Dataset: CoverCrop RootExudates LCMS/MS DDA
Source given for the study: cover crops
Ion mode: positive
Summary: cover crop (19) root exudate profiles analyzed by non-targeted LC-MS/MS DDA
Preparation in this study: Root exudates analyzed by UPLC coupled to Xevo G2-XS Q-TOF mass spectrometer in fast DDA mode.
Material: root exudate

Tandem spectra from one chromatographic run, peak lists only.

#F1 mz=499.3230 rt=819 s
173.136 73
257.151 100
270.242 77
277.234 77
401.328 73
459.367 73

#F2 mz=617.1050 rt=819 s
177.109 69
226.064 78
300.078 63
317.196 59
529.466 100
562.352 75
572.345 75
575.410 78
576.406 69
576.429 66

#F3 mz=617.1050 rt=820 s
133.083 84
167.135 43
183.171 41
211.034 55
224.068 61
335.221 49
362.265 67
543.451 100
575.413 82
576.402 80

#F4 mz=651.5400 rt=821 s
74.104 100
180.135 20
312.258 20
402.119 20
438.348 23
467.292 55
512.422 27
612.300 20
624.352 30
634.567 43

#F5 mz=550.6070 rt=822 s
135.046 82
145.109 100
157.018 53
161.130 50
207.172 63
315.269 89
348.219 63
439.211 55
489.373 53
511.444 82

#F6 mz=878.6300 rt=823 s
115.085 13
319.188 14
358.277 16
418.291 8
426.784 8
621.412 7
688.556 10
754.811 10
804.536 8
878.633 100

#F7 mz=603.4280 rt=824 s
195.118 20
197.155 39
211.108 18
211.118 36
225.135 21
262.179 17
281.191 100
284.212 24
321.265 23
577.251 26

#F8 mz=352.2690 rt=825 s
81.070 35
95.085 34
112.084 39
201.047 66
223.086 89
237.067 39
238.155 40
269.134 40
279.098 100
280.118 45

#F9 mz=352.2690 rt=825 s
91.057 81
113.092 87
141.019 75
163.073 100
167.998 59
221.151 59
240.093 62
255.107 56
282.125 62
338.222 56

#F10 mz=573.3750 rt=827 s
129.015 9
211.112 59
212.121 13
218.168 28
295.170 42
295.180 100
296.178 9
327.200 9
538.133 33
558.365 9

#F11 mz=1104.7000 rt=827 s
417.330 100
553.407 81
618.373 45
677.505 53
696.701 55
699.694 45
716.197 55
833.478 47
860.091 47
923.635 55

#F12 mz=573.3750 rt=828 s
152.042 17
191.172 15
211.115 97
212.127 23
295.143 17
295.171 100
538.381 19
556.457 14
556.483 20
564.323 18

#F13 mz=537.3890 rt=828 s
93.070 57
140.111 69
142.941 86
161.137 57
267.167 51
282.057 63
310.315 71
364.307 60
497.410 100
520.435 57

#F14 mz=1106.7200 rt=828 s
567.392 75
675.413 58
789.816 100
842.678 53

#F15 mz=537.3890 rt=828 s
210.064 76
211.114 69
282.293 62
369.204 100
482.148 62

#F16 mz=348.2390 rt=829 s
123.078 63
175.051 70
192.079 70
257.163 67
276.186 100
278.190 67
285.098 80

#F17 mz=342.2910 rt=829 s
116.057 87
121.029 60
121.069 87
131.048 60
198.138 70
201.088 67
215.064 100
272.202 80
302.087 70
329.187 83

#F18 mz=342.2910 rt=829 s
137.036 55
160.112 55
206.009 100
260.168 70
327.215 79
335.977 70

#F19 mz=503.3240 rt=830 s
211.114 91
225.142 30
249.222 26
278.176 43
281.185 71
281.197 100
282.195 36
397.338 21
397.998 17
494.842 17

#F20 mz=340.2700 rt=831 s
85.103 77
150.068 57
172.110 89
214.084 61
241.095 100
258.161 68
283.147 59
296.233 52
297.256 93
298.151 59

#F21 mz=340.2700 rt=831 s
117.068 36
149.090 43
183.115 41
222.095 40
227.086 100
264.130 47
265.093 38
269.135 40
282.286 91
338.207 38

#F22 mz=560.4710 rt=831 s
70.062 48
163.117 100
187.158 37
209.183 37
312.089 40
430.245 35
501.391 88
543.412 63

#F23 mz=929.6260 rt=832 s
235.174 19
252.155 4
433.893 4
439.930 5
680.459 4
698.470 4
829.501 4
848.932 5
848.976 5
929.613 100

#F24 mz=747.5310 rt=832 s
133.088 49
283.268 100
388.169 94
399.275 69
503.341 55
547.334 49
583.475 47
717.115 63
731.482 53
733.137 57

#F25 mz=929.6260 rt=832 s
186.126 7
287.239 5
302.214 7
447.312 7
488.352 20
641.750 5
672.611 7
774.232 5
913.004 6
929.627 100

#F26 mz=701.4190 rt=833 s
187.026 17
295.266 23
407.491 16
429.084 20
503.303 22
595.543 18
614.208 17
656.500 20
661.014 17
701.420 100

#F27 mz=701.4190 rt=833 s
117.088 31
186.227 99
237.153 28
557.330 32
570.336 84
587.652 52
648.815 48
660.251 33
670.092 68
683.677 100

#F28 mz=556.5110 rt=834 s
133.089 23
177.112 26
233.176 14
264.272 25
265.291 14
282.283 21
300.290 50
523.461 14
538.526 100
539.515 21

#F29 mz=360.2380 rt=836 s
148.028 31
150.035 28
163.065 56
188.006 46
201.061 52
231.117 28
295.247 28
319.219 100
324.206 31
342.316 30

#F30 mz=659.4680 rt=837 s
115.076 47
141.166 50
176.101 55
177.126 53
185.078 50
191.151 58
307.193 100
564.386 76
594.097 68
619.427 50
